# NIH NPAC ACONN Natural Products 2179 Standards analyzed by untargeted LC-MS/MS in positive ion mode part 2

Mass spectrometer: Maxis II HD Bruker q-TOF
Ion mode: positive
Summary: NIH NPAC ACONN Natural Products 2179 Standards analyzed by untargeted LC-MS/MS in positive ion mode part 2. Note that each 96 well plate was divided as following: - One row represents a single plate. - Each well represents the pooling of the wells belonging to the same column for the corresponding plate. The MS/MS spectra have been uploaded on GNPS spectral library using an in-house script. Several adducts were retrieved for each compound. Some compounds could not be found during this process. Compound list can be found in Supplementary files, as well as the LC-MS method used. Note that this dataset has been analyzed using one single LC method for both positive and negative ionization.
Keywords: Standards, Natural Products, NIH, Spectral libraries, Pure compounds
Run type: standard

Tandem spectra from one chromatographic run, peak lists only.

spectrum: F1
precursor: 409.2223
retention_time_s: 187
ms2:
  - [79.021, 15]
  - [89.059, 13]
  - [91.057, 8]
  - [93.072, 12]
  - [97.060, 11]
  - [98.975, 9]
  - [105.070, 19]
  - [119.085, 100]
  - [120.088, 10]
  - [121.102, 27]
  - [131.067, 9]
  - [131.084, 11]
  - [137.097, 8]
  - [145.064, 8]
  - [147.081, 10]
  - [155.106, 16]
  - [159.063, 8]
  - [168.968, 8]
  - [173.056, 8]
  - [191.145, 23]
  - [209.136, 10]
  - [215.140, 8]

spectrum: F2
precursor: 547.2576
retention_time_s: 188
ms2:
  - [79.019, 49]
  - [93.065, 18]
  - [119.085, 100]
  - [121.103, 24]
  - [131.075, 31]
  - [145.098, 25]
  - [147.026, 18]
  - [155.085, 20]
  - [157.108, 27]
  - [159.069, 26]
  - [189.134, 18]
  - [215.143, 50]
  - [217.162, 28]
  - [218.159, 18]
  - [233.151, 19]
  - [275.204, 17]
  - [289.166, 20]
  - [300.194, 19]
  - [351.199, 32]
  - [369.208, 98]
  - [409.223, 47]
  - [547.257, 17]

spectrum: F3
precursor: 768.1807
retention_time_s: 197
ms2:
  - [298.143, 3]
  - [299.055, 5]
  - [317.067, 9]
  - [342.075, 12]
  - [345.056, 8]
  - [359.081, 7]
  - [360.083, 6]
  - [361.090, 3]
  - [375.038, 5]
  - [375.109, 100]
  - [376.113, 21]
  - [397.090, 32]
  - [449.074, 6]
  - [453.068, 3]
  - [467.085, 16]

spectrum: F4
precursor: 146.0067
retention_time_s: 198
ms2:
  - [71.923, 18]
  - [72.937, 18]
  - [78.974, 19]
  - [86.003, 30]
  - [86.992, 78]
  - [88.970, 39]
  - [90.948, 72]
  - [91.975, 14]
  - [95.007, 100]
  - [95.976, 17]
  - [95.997, 37]
  - [97.000, 14]
  - [100.946, 21]
  - [104.010, 50]
  - [106.923, 35]
  - [107.974, 16]
  - [115.976, 18]
  - [116.979, 21]
  - [118.973, 14]
  - [134.918, 34]
  - [135.923, 25]
  - [136.920, 27]

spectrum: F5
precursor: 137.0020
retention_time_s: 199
ms2:
  - [76.999, 8]
  - [77.976, 5]
  - [77.989, 8]
  - [78.010, 7]
  - [86.002, 26]
  - [86.992, 56]
  - [87.986, 5]
  - [91.059, 5]
  - [94.988, 5]
  - [95.009, 100]
  - [95.998, 74]
  - [96.861, 5]
  - [97.005, 5]
  - [104.013, 32]
  - [104.992, 6]
  - [106.905, 4]
  - [107.140, 4]
  - [108.010, 5]
  - [116.004, 11]
  - [116.997, 5]
  - [118.003, 5]
  - [120.958, 6]

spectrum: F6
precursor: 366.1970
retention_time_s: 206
ms2:
  - [79.021, 19]
  - [81.069, 24]
  - [95.031, 20]
  - [95.086, 34]
  - [144.092, 21]
  - [158.106, 20]
  - [161.020, 19]
  - [178.039, 23]
  - [181.064, 35]
  - [193.090, 24]
  - [197.017, 32]
  - [202.094, 100]
  - [206.119, 21]
  - [209.131, 18]
  - [215.029, 42]
  - [228.069, 19]
  - [231.066, 21]
  - [233.033, 53]
  - [245.123, 18]
  - [263.110, 48]
  - [305.682, 19]
  - [366.196, 33]

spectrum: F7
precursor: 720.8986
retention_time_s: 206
ms2:
  - [131.081, 24]
  - [145.102, 33]
  - [147.115, 55]
  - [148.120, 20]
  - [161.060, 22]
  - [187.144, 20]
  - [202.094, 21]
  - [227.111, 22]
  - [229.063, 24]
  - [233.131, 23]
  - [243.082, 95]
  - [289.094, 20]
  - [306.065, 19]
  - [311.197, 27]
  - [329.214, 100]
  - [347.227, 29]
  - [363.112, 26]
  - [369.202, 75]
  - [370.206, 32]
  - [374.171, 24]
  - [383.134, 21]
  - [401.137, 59]

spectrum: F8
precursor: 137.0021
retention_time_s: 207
ms2:
  - [77.986, 10]
  - [78.968, 3]
  - [86.002, 18]
  - [86.993, 68]
  - [87.928, 7]
  - [88.000, 6]
  - [90.003, 3]
  - [95.009, 100]
  - [95.942, 3]
  - [95.997, 85]
  - [97.002, 7]
  - [99.006, 8]
  - [104.013, 15]
  - [109.004, 3]
  - [116.006, 21]
  - [125.013, 12]

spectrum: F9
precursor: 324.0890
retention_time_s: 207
ms2:
  - [95.010, 57]
  - [98.977, 28]
  - [105.070, 29]
  - [116.004, 94]
  - [129.066, 32]
  - [133.066, 51]
  - [134.979, 31]
  - [145.992, 29]
  - [153.893, 44]
  - [157.016, 74]
  - [163.076, 47]
  - [168.913, 32]
  - [171.903, 60]
  - [175.027, 69]
  - [179.076, 71]
  - [186.929, 100]
  - [187.003, 70]
  - [201.008, 52]
  - [219.019, 89]
  - [246.941, 37]
  - [261.010, 73]
  - [279.021, 86]

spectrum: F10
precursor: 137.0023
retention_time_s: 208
ms2:
  - [76.981, 7]
  - [77.987, 25]
  - [86.001, 21]
  - [86.992, 75]
  - [95.009, 100]
  - [95.117, 4]
  - [95.998, 58]
  - [97.000, 5]
  - [99.003, 4]
  - [102.948, 6]
  - [104.014, 76]
  - [107.998, 4]
  - [109.984, 3]
  - [112.968, 3]
  - [116.006, 17]
  - [125.012, 8]

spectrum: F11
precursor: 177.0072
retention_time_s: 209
ms2:
  - [76.998, 6]
  - [86.002, 27]
  - [87.001, 7]
  - [87.993, 6]
  - [95.009, 100]
  - [96.005, 32]
  - [97.004, 7]
  - [104.014, 35]
  - [105.012, 12]
  - [108.994, 4]
  - [116.005, 20]
  - [117.004, 16]
  - [117.999, 7]
  - [125.011, 13]
  - [126.008, 5]
  - [136.999, 5]
  - [138.004, 3]
  - [147.004, 6]

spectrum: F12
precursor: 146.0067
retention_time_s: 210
ms2:
  - [71.927, 12]
  - [71.957, 8]
  - [72.937, 21]
  - [77.986, 21]
  - [86.002, 30]
  - [86.993, 62]
  - [87.929, 15]
  - [88.000, 15]
  - [88.915, 7]
  - [90.948, 24]
  - [95.009, 100]
  - [96.000, 30]
  - [97.005, 15]
  - [104.014, 33]
  - [107.947, 8]
  - [108.959, 10]
  - [116.002, 12]
  - [116.909, 17]
  - [118.975, 12]
  - [124.988, 9]
  - [134.920, 24]
  - [137.961, 9]
